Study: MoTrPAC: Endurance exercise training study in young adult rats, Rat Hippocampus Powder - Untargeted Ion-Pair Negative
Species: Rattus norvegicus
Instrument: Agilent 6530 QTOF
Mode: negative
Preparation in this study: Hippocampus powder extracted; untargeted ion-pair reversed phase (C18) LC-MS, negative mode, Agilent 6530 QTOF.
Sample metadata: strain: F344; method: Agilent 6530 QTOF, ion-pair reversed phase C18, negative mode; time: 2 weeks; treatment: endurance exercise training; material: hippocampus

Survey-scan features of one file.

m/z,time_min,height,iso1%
793.046,8.52,1.6e3,-
102.042,8.52,1.5e3,-
61.273,8.52,1.2e3,-
51.300,8.52,1.2e3,-
89.700,8.52,1.1e3,-
211.002,8.52,1.1e3,-
107.527,8.52,1.0e3,-
889.633,8.52,1.0e3,-
1140.106,8.52,9.8e2,-
76.087,8.52,8.7e2,-
59.909,8.54,3.7e3,-
124.245,8.54,3.3e3,-
61.063,8.54,3.3e3,-
78.961,8.54,2.8e3,-
61.167,8.54,2.7e3,-
79.327,8.54,2.6e3,-
60.065,8.54,2.6e3,-
79.208,8.54,2.5e3,-
80.565,8.54,2.4e3,-
61.616,8.54,2.3e3,-
80.506,8.54,2.3e3,-
79.385,8.54,2.0e3,-
61.221,8.54,2.0e3,-
79.150,8.54,1.9e3,-
106.380,8.54,1.8e3,-
90.767,8.54,1.8e3,-
100.808,8.54,1.7e3,-
79.443,8.54,1.6e3,-
75.135,8.54,1.5e3,-
886.125,8.54,1.5e3,-
125.728,8.54,1.4e3,-
75.263,8.54,1.3e3,-
60.785,8.54,1.3e3,-
107.629,8.54,1.3e3,-
107.578,8.54,1.2e3,-
1054.201,8.54,1.2e3,-
143.126,8.54,1.2e3,-
100.936,8.54,1.1e3,-
90.720,8.54,1.1e3,-
125.302,8.54,1.0e3,-
587.148,8.56,3.9e3,-
59.880,8.56,3.6e3,-
61.009,8.56,2.5e3,-
62.227,8.56,2.1e3,-
91.793,8.56,1.9e3,-
62.281,8.56,1.9e3,-
102.173,8.56,1.8e3,-
102.107,8.56,1.7e3,-
61.538,8.56,1.6e3,-
81.871,8.56,1.6e3,-
688.508,8.56,1.5e3,-
81.931,8.56,1.5e3,-
90.813,8.56,1.4e3,-
62.384,8.56,1.4e3,-
91.700,8.56,1.4e3,-
61.656,8.56,1.3e3,-
60.954,8.56,1.3e3,-
125.795,8.56,1.2e3,-
60.747,8.56,1.2e3,-
108.630,8.56,1.2e3,-
125.941,8.56,1.2e3,-
83.124,8.56,1.1e3,-
96.970,8.56,1.1e3,-
63.342,8.56,9.5e2,-
60.274,8.56,9.4e2,-
1059.155,8.57,3.3e3,74
61.696,8.57,3.0e3,-
80.623,8.57,2.6e3,-
61.777,8.57,2.4e3,-
1160.138,8.57,2.4e3,63
896.618,8.57,2.1e3,-
1071.149,8.57,1.9e3,-
707.137,8.57,1.9e3,-
63.293,8.57,1.9e3,-
102.237,8.57,1.5e3,-
81.989,8.57,1.5e3,-
814.075,8.57,1.5e3,-
461.997,8.57,1.4e3,-
63.615,8.57,1.4e3,-
103.544,8.57,1.3e3,-
1077.182,8.57,1.3e3,-
83.184,8.57,1.2e3,-
66.867,8.57,1.1e3,-
76.128,8.57,1.0e3,-
62.012,8.57,9.5e2,-
51.375,8.57,9.3e2,-
888.634,8.59,3.4e3,-
429.062,8.59,2.9e3,29
797.102,8.59,2.5e3,26
1084.647,8.59,2.3e3,-
1098.100,8.59,1.8e3,48
670.092,8.59,1.8e3,-
516.052,8.59,1.5e3,-
749.038,8.59,1.4e3,-
52.928,8.59,1.3e3,-
65.233,8.59,1.3e3,-
67.032,8.59,1.2e3,-
56.170,8.59,1.0e3,-
815.023,8.59,1.0e3,-
65.395,8.59,1.0e3,-
54.576,8.59,9.8e2,-
124.036,8.59,9.0e2,-
466.011,8.59,9.0e2,-
93.958,8.59,8.8e2,-
899.623,8.61,3.3e3,54
1081.139,8.61,3.0e3,77
942.111,8.61,1.6e3,-
453.015,8.61,1.6e3,-
1097.103,8.61,1.5e3,-
576.074,8.61,1.2e3,-
507.020,8.61,1.2e3,-
67.691,8.61,8.7e2,-
606.086,8.62,3.9e3,28
1100.117,8.62,3.5e3,48
513.037,8.62,3.0e3,-
1182.120,8.62,2.9e3,32
794.060,8.62,2.9e3,40
731.076,8.62,2.7e3,-
368.038,8.62,2.6e3,-
1106.127,8.62,2.1e3,54
1092.131,8.62,1.5e3,-
1118.083,8.62,1.3e3,-
953.144,8.62,1.2e3,-
586.049,8.62,1.2e3,-
778.094,8.62,1.0e3,-
709.118,8.64,3.2e3,33
526.027,8.64,3.1e3,-
915.109,8.64,2.9e3,-
516.011,8.64,2.8e3,-
535.018,8.64,2.7e3,-
1163.104,8.64,2.6e3,65
816.048,8.64,1.9e3,40
568.046,8.64,1.8e3,-
529.004,8.64,1.5e3,-
937.091,8.64,1.4e3,-
1191.104,8.64,1.4e3,43
1122.095,8.64,1.3e3,-
879.039,8.64,1.1e3,-
608.031,8.64,1.1e3,-
975.128,8.64,1.0e3,-
532.043,8.66,3.0e3,-
1011.311,8.66,2.0e3,52
1185.093,8.66,1.9e3,46
835.058,8.66,1.5e3,-
611.003,8.66,1.3e3,-
822.060,8.66,1.1e3,-
589.023,8.66,9.6e2,-
885.055,8.67,3.4e3,-
970.033,8.67,1.9e3,-
537.993,8.67,1.2e3,-
614.047,8.67,1.1e3,-
130.944,8.67,1.1e3,-
1096.285,8.67,9.5e2,-
61.989,8.69,3.9e3,-
447.000,8.71,1.0e3,-
1055.010,8.71,9.0e2,-
306.076,8.74,2.2e3,-
600.988,8.74,1.2e3,-
897.188,8.74,9.9e2,-
685.966,8.74,9.2e2,-
853.220,8.76,1.9e3,61
875.201,8.76,1.7e3,52
528.139,8.76,1.6e3,33
983.994,8.89,2.5e3,-
161.914,8.91,1.1e3,-
347.055,8.94,1.1e3,-
675.106,8.96,1.6e3,-
697.091,8.96,1.1e3,-
955.973,8.96,9.2e2,-
528.139,8.97,2.2e3,-
328.046,8.97,1.7e3,-
1046.138,8.97,1.1e3,-
962.183,8.99,3.8e3,-
1002.170,8.99,3.5e3,36
984.167,8.99,2.2e3,-
1140.293,8.99,1.6e3,-
982.019,8.99,1.3e3,-
1018.147,8.99,9.7e2,-
508.159,8.99,9.2e2,-
740.085,9.01,2.2e3,-
650.099,9.01,1.7e3,-
1118.308,9.01,1.6e3,-
939.200,9.01,1.1e3,-
950.186,9.01,1.1e3,-
871.172,9.01,1.0e3,-
1120.310,9.01,8.6e2,-
652.171,9.04,3.1e3,35
844.358,9.04,2.6e3,44
731.104,9.04,1.2e3,-
802.312,9.04,1.0e3,64
736.023,9.04,9.0e2,-
667.064,9.06,2.5e3,42
948.169,9.06,1.7e3,-
733.052,9.06,1.0e3,-
261.073,9.07,4.0e3,-
1091.255,9.07,1.9e3,76
247.059,9.07,1.6e3,-
773.198,9.07,1.6e3,-
651.096,9.07,1.1e3,-
739.025,9.07,9.7e2,-
